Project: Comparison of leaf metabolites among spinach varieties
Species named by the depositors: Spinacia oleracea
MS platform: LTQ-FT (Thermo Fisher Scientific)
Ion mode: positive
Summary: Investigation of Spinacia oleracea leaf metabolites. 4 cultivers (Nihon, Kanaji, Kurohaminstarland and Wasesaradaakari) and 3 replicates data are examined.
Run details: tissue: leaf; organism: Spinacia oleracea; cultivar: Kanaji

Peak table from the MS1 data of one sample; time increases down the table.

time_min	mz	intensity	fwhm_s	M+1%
3.23	117.591	3.5e3	17	-
3.23	307.996	3.0e3	12	-
3.26	188.019	1.6e4	38	-
3.26	304.637	1.1e4	36	-
3.26	405.463	8.1e3	17	-
3.26	1080.888	7.0e3	52	-
3.26	609.311	6.9e3	72	-
3.26	541.616	6.3e3	25	-
3.31	1080.554	1.1e4	82	-
3.31	609.231	3.2e3	14	-
3.34	378.020	6.7e3	30	-
3.34	405.215	4.1e3	48	-
3.37	359.750	1.1e4	27	-
3.37	539.617	9.9e3	100	-
3.37	377.034	8.6e3	17	-
3.37	269.810	8.5e3	14	-
3.37	405.459	7.6e3	26	-
3.37	1101.634	5.7e3	21	-
3.37	405.466	3.9e3	23	-
3.41	548.269	1.0e4	28	-
3.41	359.754	8.6e3	32	-
3.41	540.599	7.7e3	53	-
3.47	308.000	3.4e4	11	-
3.47	304.642	1.7e4	6	-
3.47	394.326	5.5e3	14	-
3.55	811.939	4.9e3	57	-
3.58	1080.888	9.0e3	21	-
3.58	376.051	6.1e3	37	-
3.58	117.590	5.3e3	10	-
3.61	394.313	8.1e3	12	-
3.65	812.420	1.8e4	22	-
3.65	570.310	2.7e3	16	-
3.74	1219.564	5.5e3	30	-
3.79	625.276	6.1e3	21	-
3.79	189.020	5.0e3	84	-
3.82	562.336	1.6e4	61	-
3.82	380.028	1.1e4	19	-
3.82	553.248	4.4e3	23	148
3.82	541.292	3.1e3	20	-
3.85	751.069	1.0e4	77	-
